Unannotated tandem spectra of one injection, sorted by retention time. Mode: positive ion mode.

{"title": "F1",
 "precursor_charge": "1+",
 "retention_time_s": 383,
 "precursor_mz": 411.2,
 "ms2": [[235.1, 1.00], [340.9, 0.50], [283.7, 0.36], [262.7, 0.17], [200.2, 0.17], [195.7, 0.15], [270.2, 0.15], [131.1, 0.15], [195.8, 0.14], [343.1, 0.14], [207.6, 0.14], [195.8, 0.14], [131.1, 0.14], [196.0, 0.13], [131.0, 0.12], [195.8, 0.12], [195.7, 0.11], [409.3, 0.11], [195.9, 0.11], [352.9, 0.10], [195.9, 0.10], [196.0, 0.10], [199.4, 0.09], [195.9, 0.09], [323.8, 0.09], [323.7, 0.09], [217.2, 0.09], [131.2, 0.09], [168.1, 0.09], [131.1, 0.08], [349.0, 0.08], [235.2, 0.08], [131.2, 0.08], [196.1, 0.08], [283.6, 0.08], [334.0, 0.07]]}

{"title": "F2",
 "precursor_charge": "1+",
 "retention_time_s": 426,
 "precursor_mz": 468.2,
 "ms2": [[292.2, 1.00], [340.9, 0.20], [283.7, 0.11], [200.2, 0.07], [343.1, 0.07], [270.2, 0.06], [195.8, 0.06], [120.1, 0.06], [262.7, 0.06], [199.4, 0.06], [352.9, 0.06], [409.2, 0.06], [195.9, 0.05], [131.1, 0.05], [195.8, 0.05], [131.0, 0.05], [207.6, 0.05], [195.7, 0.05], [131.0, 0.05], [131.1, 0.05], [195.8, 0.04], [131.0, 0.04], [195.7, 0.04], [131.1, 0.04], [142.9, 0.04], [195.7, 0.04], [195.8, 0.04], [323.8, 0.03], [131.1, 0.03], [195.7, 0.03], [195.9, 0.03], [323.7, 0.03], [172.9, 0.03], [131.2, 0.03], [250.4, 0.03], [195.8, 0.03]]}

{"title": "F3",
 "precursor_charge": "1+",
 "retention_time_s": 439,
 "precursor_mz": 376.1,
 "ms2": [[359.1, 1.00], [341.1, 0.20], [283.7, 0.11], [261.1, 0.11], [93.8, 0.07], [200.2, 0.07], [195.7, 0.05], [93.9, 0.05], [195.9, 0.05], [131.0, 0.05], [343.1, 0.05], [196.0, 0.05], [93.9, 0.04], [199.4, 0.04], [262.7, 0.04], [195.8, 0.04], [279.2, 0.04], [270.2, 0.04], [93.9, 0.03], [352.9, 0.03], [207.6, 0.03], [323.8, 0.03], [348.9, 0.03], [120.1, 0.03], [283.2, 0.03]]}

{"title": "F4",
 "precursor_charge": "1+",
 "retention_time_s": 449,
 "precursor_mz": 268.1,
 "ms2": [[184.1, 1.00], [183.1, 0.36], [222.1, 0.28], [250.1, 0.25], [220.1, 0.22], [70.5, 0.19], [85.2, 0.18], [70.5, 0.16], [70.5, 0.13], [139.1, 0.13], [93.8, 0.12], [200.2, 0.11], [70.5, 0.11], [70.5, 0.11], [93.9, 0.10], [130.0, 0.10], [131.1, 0.09], [195.9, 0.09], [196.0, 0.09], [93.9, 0.08], [131.1, 0.08], [195.8, 0.08], [150.1, 0.08], [262.7, 0.07], [93.9, 0.06], [104.1, 0.06]]}

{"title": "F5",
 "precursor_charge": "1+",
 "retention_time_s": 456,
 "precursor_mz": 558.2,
 "ms2": [[250.1, 1.00], [382.2, 0.60], [340.9, 0.39], [283.7, 0.22], [467.0, 0.19], [200.2, 0.17], [182.0, 0.17], [194.0, 0.16], [195.7, 0.13], [195.7, 0.12], [262.7, 0.12], [343.1, 0.10], [207.6, 0.10], [323.7, 0.10], [474.9, 0.09], [270.2, 0.09], [195.8, 0.09], [195.9, 0.09], [195.9, 0.09], [195.7, 0.08], [480.3, 0.08], [352.9, 0.08], [199.4, 0.08], [340.8, 0.07], [352.9, 0.07], [195.9, 0.06], [196.0, 0.06], [541.4, 0.06], [195.9, 0.06], [196.0, 0.06], [281.6, 0.05], [323.5, 0.05], [495.0, 0.05], [323.8, 0.05], [270.2, 0.05], [282.9, 0.05]]}

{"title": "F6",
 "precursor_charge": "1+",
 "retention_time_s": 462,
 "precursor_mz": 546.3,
 "ms2": [[335.2, 1.00], [340.9, 0.34], [283.7, 0.23], [197.1, 0.22], [353.2, 0.21], [237.1, 0.20], [191.0, 0.19], [191.0, 0.17], [467.0, 0.16], [352.9, 0.13], [195.8, 0.12], [200.2, 0.10], [270.2, 0.10], [409.2, 0.09], [195.9, 0.09], [199.4, 0.08], [195.9, 0.08], [480.3, 0.08], [343.1, 0.07], [262.7, 0.07], [195.7, 0.07], [196.0, 0.07], [195.8, 0.07], [341.1, 0.07], [370.2, 0.06], [195.7, 0.06], [195.8, 0.06], [474.9, 0.06], [207.6, 0.06], [195.7, 0.05], [195.8, 0.05], [323.6, 0.05], [195.8, 0.05], [340.8, 0.05], [157.3, 0.05], [321.9, 0.05]]}

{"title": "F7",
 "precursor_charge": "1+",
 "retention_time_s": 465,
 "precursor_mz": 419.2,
 "ms2": [[401.2, 1.00], [341.0, 0.49], [283.7, 0.26], [343.1, 0.18], [195.8, 0.17], [270.2, 0.17], [131.1, 0.16], [200.2, 0.16], [131.1, 0.15], [195.9, 0.14], [195.7, 0.14], [352.9, 0.13], [131.0, 0.13], [195.8, 0.13], [120.1, 0.12], [207.6, 0.12], [409.2, 0.12], [195.9, 0.12], [195.9, 0.11], [262.7, 0.11], [131.1, 0.10], [195.7, 0.10], [131.1, 0.09], [131.2, 0.09], [131.0, 0.09], [243.2, 0.09], [168.1, 0.08], [196.0, 0.08], [196.0, 0.08], [323.6, 0.08], [239.3, 0.08], [244.8, 0.08], [323.7, 0.07], [191.6, 0.07], [196.1, 0.07], [199.4, 0.07]]}

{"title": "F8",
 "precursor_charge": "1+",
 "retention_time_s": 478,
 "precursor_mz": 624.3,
 "ms2": [[448.3, 1.00], [606.3, 0.60], [341.0, 0.32], [283.7, 0.25], [571.5, 0.23], [467.0, 0.20], [340.9, 0.17], [200.2, 0.17], [352.8, 0.15], [343.1, 0.13], [195.9, 0.13], [270.1, 0.12], [195.8, 0.11], [195.7, 0.11], [195.8, 0.10], [195.7, 0.10], [409.2, 0.10], [262.7, 0.09], [207.6, 0.09], [199.4, 0.08], [195.9, 0.08], [195.9, 0.08], [323.8, 0.07], [199.3, 0.07], [195.8, 0.07], [195.9, 0.07], [195.7, 0.06], [196.1, 0.06], [168.1, 0.06], [279.2, 0.06], [196.0, 0.06], [480.3, 0.06], [474.9, 0.06], [310.7, 0.05], [192.4, 0.05], [337.5, 0.05]]}

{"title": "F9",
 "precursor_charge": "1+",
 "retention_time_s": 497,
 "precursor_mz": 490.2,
 "ms2": [[314.2, 1.00], [340.9, 0.29], [283.7, 0.18], [467.0, 0.14], [270.2, 0.13], [200.2, 0.12], [195.8, 0.12], [352.9, 0.10], [131.1, 0.09], [195.7, 0.09], [409.2, 0.09], [340.9, 0.09], [195.9, 0.08], [195.7, 0.08], [474.9, 0.08], [120.1, 0.08], [131.0, 0.08], [131.1, 0.08], [229.1, 0.07], [131.0, 0.07], [195.8, 0.07], [480.3, 0.07], [131.1, 0.06], [195.9, 0.06], [348.9, 0.06], [343.1, 0.06], [195.7, 0.06], [195.9, 0.06], [467.1, 0.05], [131.1, 0.05], [199.4, 0.05], [195.7, 0.05], [141.3, 0.05], [131.2, 0.05], [343.2, 0.05], [207.6, 0.04]]}

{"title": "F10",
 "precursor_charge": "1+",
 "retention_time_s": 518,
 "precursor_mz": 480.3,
 "ms2": [[445.2, 1.00], [333.1, 0.43], [340.9, 0.32], [427.2, 0.26], [283.7, 0.20], [467.0, 0.19], [287.2, 0.13], [270.2, 0.13], [200.2, 0.11], [195.8, 0.11], [343.1, 0.11], [131.1, 0.10], [195.7, 0.10], [120.1, 0.10], [262.7, 0.10], [131.1, 0.09], [195.9, 0.09], [352.9, 0.09], [409.2, 0.09], [131.0, 0.08], [195.8, 0.08], [409.3, 0.08], [195.7, 0.08], [195.9, 0.08], [207.6, 0.08], [195.8, 0.08], [269.2, 0.07], [131.1, 0.07], [131.2, 0.07], [480.3, 0.07], [195.9, 0.07], [195.7, 0.07], [474.9, 0.06], [323.6, 0.06], [142.9, 0.06], [131.0, 0.06]]}

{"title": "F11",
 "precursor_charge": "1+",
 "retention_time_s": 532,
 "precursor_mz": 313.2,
 "ms2": [[296.2, 1.00], [268.2, 0.29], [130.0, 0.29], [85.2, 0.22], [283.7, 0.20], [200.2, 0.18], [93.8, 0.17], [129.1, 0.16], [195.7, 0.16], [270.2, 0.15], [120.1, 0.14], [93.9, 0.13], [262.7, 0.11], [131.0, 0.11], [93.8, 0.11], [131.0, 0.11], [94.9, 0.10], [199.4, 0.10], [93.8, 0.10], [82.2, 0.10], [207.6, 0.10], [195.8, 0.09], [295.2, 0.09], [184.2, 0.09], [195.9, 0.08], [167.1, 0.08], [244.1, 0.08], [142.9, 0.07], [147.1, 0.07]]}

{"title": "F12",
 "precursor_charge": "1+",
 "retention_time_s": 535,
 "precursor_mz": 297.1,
 "ms2": [[253.2, 1.00], [283.7, 0.23], [85.2, 0.16], [70.5, 0.16], [70.4, 0.16], [93.8, 0.13], [195.8, 0.12], [200.2, 0.11], [70.4, 0.11], [70.5, 0.11], [195.9, 0.10], [131.0, 0.10], [207.6, 0.10], [199.4, 0.09], [93.9, 0.08], [131.1, 0.08], [270.2, 0.07], [70.9, 0.07], [168.1, 0.07], [279.2, 0.06], [93.9, 0.06], [131.0, 0.06], [120.1, 0.06], [99.9, 0.04], [249.2, 0.04]]}

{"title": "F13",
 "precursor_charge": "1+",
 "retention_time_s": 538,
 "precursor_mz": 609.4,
 "ms2": [[591.4, 1.00], [433.3, 0.55], [415.3, 0.47], [341.0, 0.34], [573.3, 0.24], [397.3, 0.20], [283.7, 0.19], [571.6, 0.19], [467.0, 0.18], [343.1, 0.13], [352.9, 0.12], [195.7, 0.12], [200.2, 0.11], [195.8, 0.11], [195.8, 0.11], [270.2, 0.10], [195.7, 0.10], [195.9, 0.09], [262.7, 0.09], [195.7, 0.08], [199.4, 0.08], [474.9, 0.08], [409.2, 0.07], [207.6, 0.07], [323.4, 0.07], [340.9, 0.07], [195.7, 0.07], [195.9, 0.06], [340.9, 0.06], [195.9, 0.05], [280.5, 0.05], [466.9, 0.05], [196.0, 0.05], [540.8, 0.05], [480.3, 0.04], [168.1, 0.04]]}

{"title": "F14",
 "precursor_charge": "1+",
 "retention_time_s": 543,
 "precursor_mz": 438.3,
 "ms2": [[227.2, 1.00], [403.2, 0.52], [341.0, 0.44], [283.7, 0.29], [200.2, 0.16], [131.0, 0.15], [420.2, 0.14], [385.2, 0.13], [352.9, 0.13], [195.8, 0.12], [131.1, 0.12], [131.1, 0.11], [195.7, 0.11], [270.2, 0.11], [348.9, 0.10], [195.8, 0.10], [195.7, 0.10], [131.1, 0.10], [262.7, 0.09], [343.1, 0.09], [209.2, 0.09], [195.9, 0.09], [131.2, 0.09], [207.6, 0.08], [131.1, 0.08], [245.2, 0.07], [195.8, 0.07], [199.4, 0.07], [131.0, 0.07], [281.7, 0.07], [196.0, 0.07], [120.1, 0.07], [323.6, 0.07], [265.8, 0.06], [120.1, 0.06], [409.2, 0.06]]}

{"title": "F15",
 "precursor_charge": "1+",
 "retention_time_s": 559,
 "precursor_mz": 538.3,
 "ms2": [[521.2, 1.00], [345.2, 0.57], [341.0, 0.28], [467.0, 0.16], [283.7, 0.16], [200.2, 0.12], [343.1, 0.11], [270.2, 0.11], [352.9, 0.10], [409.2, 0.09], [262.7, 0.09], [195.6, 0.09], [195.6, 0.09], [474.9, 0.08], [195.7, 0.08], [195.7, 0.08], [480.3, 0.07], [207.6, 0.07], [348.9, 0.07], [195.7, 0.07], [195.6, 0.07], [195.9, 0.06], [195.9, 0.06], [195.8, 0.06], [195.8, 0.06], [142.9, 0.05], [195.7, 0.05], [505.1, 0.05], [323.4, 0.05], [239.3, 0.05], [195.9, 0.05], [323.4, 0.05], [195.8, 0.04], [341.0, 0.04], [168.1, 0.04], [351.3, 0.04]]}

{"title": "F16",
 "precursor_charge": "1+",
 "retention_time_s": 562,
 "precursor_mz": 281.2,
 "ms2": [[263.2, 1.00], [245.2, 0.37], [70.4, 0.31], [93.7, 0.23], [131.0, 0.22], [265.0, 0.20], [70.4, 0.20], [270.2, 0.19], [85.2, 0.19], [93.8, 0.18], [120.1, 0.18], [200.2, 0.17], [93.8, 0.17], [195.7, 0.15], [82.2, 0.15], [94.9, 0.12], [131.0, 0.11], [130.9, 0.10], [70.9, 0.10], [93.9, 0.09], [168.1, 0.09], [93.9, 0.08], [72.0, 0.07], [139.0, 0.07], [142.9, 0.07], [88.0, 0.06], [66.0, 0.06], [138.2, 0.05]]}

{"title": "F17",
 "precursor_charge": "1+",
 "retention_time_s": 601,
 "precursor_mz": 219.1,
 "ms2": [[177.1, 1.00], [162.1, 0.38], [145.1, 0.22], [54.8, 0.11], [54.8, 0.09], [54.8, 0.08], [54.9, 0.07], [70.4, 0.07], [93.7, 0.06], [85.2, 0.06], [200.2, 0.05], [195.8, 0.04], [159.1, 0.03], [54.9, 0.03], [131.1, 0.03], [130.9, 0.03], [131.0, 0.03], [117.1, 0.03], [94.9, 0.02], [141.0, 0.02], [187.1, 0.02], [70.9, 0.02]]}

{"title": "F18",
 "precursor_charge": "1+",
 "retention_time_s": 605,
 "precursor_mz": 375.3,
 "ms2": [[313.2, 1.00], [211.2, 0.23], [341.0, 0.11], [283.7, 0.07], [353.1, 0.05], [93.7, 0.04], [343.1, 0.04], [93.8, 0.04], [195.6, 0.04], [200.2, 0.03], [195.6, 0.03], [93.8, 0.03], [93.9, 0.03], [262.7, 0.03], [131.0, 0.03], [173.0, 0.03], [130.9, 0.03], [131.1, 0.03], [143.0, 0.03], [195.7, 0.03], [323.4, 0.02]]}

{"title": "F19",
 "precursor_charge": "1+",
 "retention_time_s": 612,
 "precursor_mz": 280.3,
 "ms2": [[263.2, 1.00], [245.2, 0.62], [70.4, 0.26], [85.3, 0.22], [93.8, 0.21], [70.5, 0.20], [262.7, 0.16], [70.5, 0.16], [200.2, 0.15], [195.6, 0.14], [131.0, 0.14], [131.0, 0.12], [93.9, 0.12], [131.1, 0.11], [265.0, 0.10], [168.1, 0.09], [195.9, 0.08], [270.2, 0.07], [120.1, 0.07], [94.9, 0.06], [175.9, 0.06], [79.1, 0.06], [171.0, 0.06]]}

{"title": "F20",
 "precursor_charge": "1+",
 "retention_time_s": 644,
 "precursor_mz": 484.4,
 "ms2": [[467.4, 1.00], [341.0, 0.31], [283.7, 0.18], [467.0, 0.17], [343.1, 0.13], [200.2, 0.11], [195.6, 0.11], [195.7, 0.11], [195.6, 0.10], [195.8, 0.09], [270.2, 0.09], [262.7, 0.09], [207.6, 0.08], [131.0, 0.08], [474.9, 0.08], [131.0, 0.08], [131.0, 0.08], [352.9, 0.08], [195.7, 0.07], [120.1, 0.07], [131.0, 0.07], [480.3, 0.07], [199.4, 0.07], [131.0, 0.06], [195.9, 0.06], [323.5, 0.06], [130.9, 0.05], [195.7, 0.05], [195.8, 0.05], [131.1, 0.05], [348.9, 0.05], [409.3, 0.04], [131.1, 0.04], [284.2, 0.04], [172.9, 0.04], [327.2, 0.04]]}

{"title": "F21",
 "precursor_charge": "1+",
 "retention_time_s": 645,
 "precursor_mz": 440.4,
 "ms2": [[423.3, 1.00], [341.0, 0.46], [283.7, 0.28], [352.8, 0.19], [195.6, 0.18], [200.2, 0.16], [343.1, 0.16], [409.2, 0.15], [262.7, 0.15], [131.0, 0.14], [195.6, 0.14], [270.1, 0.14], [120.1, 0.13], [207.6, 0.13], [195.7, 0.11], [131.0, 0.10], [199.4, 0.10], [323.5, 0.09], [142.9, 0.09], [131.0, 0.09], [341.1, 0.08], [168.1, 0.08], [166.3, 0.07], [138.9, 0.07], [214.6, 0.07], [383.9, 0.07], [360.1, 0.06], [172.9, 0.06], [228.4, 0.06]]}

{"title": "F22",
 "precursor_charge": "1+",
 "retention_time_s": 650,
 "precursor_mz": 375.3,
 "ms2": [[313.2, 1.00], [341.0, 0.47], [211.2, 0.33], [283.7, 0.25], [93.8, 0.22], [343.1, 0.16], [200.2, 0.16], [352.9, 0.15], [195.7, 0.15], [93.9, 0.13], [262.7, 0.13], [131.0, 0.13], [207.6, 0.13], [270.2, 0.13], [199.4, 0.12], [130.9, 0.11], [130.9, 0.10], [120.1, 0.10], [195.9, 0.10], [168.1, 0.09], [348.9, 0.09], [131.1, 0.08], [131.0, 0.08], [123.1, 0.07], [323.3, 0.07], [117.1, 0.06], [94.9, 0.06]]}

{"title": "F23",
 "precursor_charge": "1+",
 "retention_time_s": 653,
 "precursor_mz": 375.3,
 "ms2": [[313.2, 1.00], [341.0, 0.40], [283.7, 0.31], [211.2, 0.31], [93.7, 0.20], [200.2, 0.19], [343.1, 0.18], [195.6, 0.18], [131.0, 0.15], [93.8, 0.15], [130.9, 0.14], [195.8, 0.13], [262.7, 0.12], [323.4, 0.11], [270.2, 0.10], [199.4, 0.10], [207.6, 0.10], [131.0, 0.09], [352.9, 0.08], [195.9, 0.08], [348.9, 0.08], [131.1, 0.07], [168.1, 0.07], [144.9, 0.06], [191.1, 0.06], [331.0, 0.06], [129.1, 0.06], [114.9, 0.05]]}

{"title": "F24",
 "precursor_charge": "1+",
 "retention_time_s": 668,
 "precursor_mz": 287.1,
 "ms2": [[177.1, 1.00], [283.7, 0.33], [70.4, 0.26], [70.4, 0.25], [93.8, 0.19], [85.3, 0.18], [195.6, 0.17], [200.2, 0.15], [93.7, 0.15], [262.7, 0.15], [130.9, 0.14], [120.1, 0.12], [270.1, 0.12], [131.0, 0.12], [130.9, 0.09], [168.1, 0.08], [195.9, 0.06], [131.1, 0.06], [94.9, 0.06], [129.1, 0.05], [251.9, 0.05], [244.2, 0.05], [246.3, 0.05], [167.1, 0.05], [88.0, 0.05], [228.7, 0.05], [230.1, 0.05], [127.0, 0.05], [166.8, 0.05]]}

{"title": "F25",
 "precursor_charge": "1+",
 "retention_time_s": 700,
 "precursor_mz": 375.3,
 "ms2": [[313.2, 1.00], [341.0, 0.35], [283.7, 0.29], [93.7, 0.19], [195.7, 0.18], [270.2, 0.17], [200.2, 0.17], [130.9, 0.17], [352.9, 0.16], [343.1, 0.15], [195.6, 0.15], [120.1, 0.14], [94.9, 0.14], [199.4, 0.13], [207.6, 0.13], [93.8, 0.12], [211.2, 0.12], [262.7, 0.12], [195.8, 0.12], [323.4, 0.11], [131.0, 0.11], [168.1, 0.08], [142.9, 0.08], [131.1, 0.08], [244.0, 0.07], [271.7, 0.07]]}

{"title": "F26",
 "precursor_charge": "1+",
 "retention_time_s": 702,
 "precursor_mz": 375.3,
 "ms2": [[313.2, 1.00], [341.0, 0.53], [283.7, 0.37], [93.7, 0.23], [195.6, 0.20], [200.2, 0.20], [93.8, 0.19], [270.2, 0.18], [352.9, 0.18], [93.8, 0.17], [211.2, 0.15], [131.0, 0.15], [343.1, 0.14], [195.8, 0.13], [130.9, 0.12], [207.6, 0.12], [262.7, 0.12], [199.4, 0.11], [120.1, 0.11], [131.0, 0.10], [168.1, 0.09], [138.9, 0.09], [323.4, 0.09], [142.9, 0.08], [348.9, 0.08], [94.9, 0.08], [172.9, 0.07]]}

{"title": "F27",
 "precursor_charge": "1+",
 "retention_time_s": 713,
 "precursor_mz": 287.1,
 "ms2": [[177.1, 1.00], [283.7, 0.33], [70.4, 0.32], [70.4, 0.27], [270.2, 0.23], [70.4, 0.22], [93.7, 0.22], [70.5, 0.22], [131.0, 0.20], [85.2, 0.19], [200.2, 0.18], [195.7, 0.17], [130.9, 0.13], [94.9, 0.13], [171.0, 0.12], [120.1, 0.12], [195.8, 0.11], [142.9, 0.11]]}

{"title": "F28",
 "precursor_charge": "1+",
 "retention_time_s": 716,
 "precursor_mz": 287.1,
 "ms2": [[177.1, 1.00], [283.7, 0.42], [70.4, 0.29], [85.2, 0.28], [70.4, 0.22], [93.7, 0.21], [200.2, 0.19], [195.5, 0.19], [70.4, 0.18], [262.7, 0.18], [70.5, 0.18], [207.6, 0.17], [131.0, 0.14], [130.9, 0.12], [131.0, 0.10], [270.2, 0.09], [168.1, 0.09]]}

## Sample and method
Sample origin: Homo sapiens
Acquired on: LTQ Orbitrap
Study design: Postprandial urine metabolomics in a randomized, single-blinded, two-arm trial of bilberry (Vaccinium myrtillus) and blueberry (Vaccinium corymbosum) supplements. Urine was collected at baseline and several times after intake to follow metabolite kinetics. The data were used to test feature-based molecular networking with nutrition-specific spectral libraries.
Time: 60 min
Material: urine
Method: positive ionization, DDA, LTQ Orbitrap
Treatment: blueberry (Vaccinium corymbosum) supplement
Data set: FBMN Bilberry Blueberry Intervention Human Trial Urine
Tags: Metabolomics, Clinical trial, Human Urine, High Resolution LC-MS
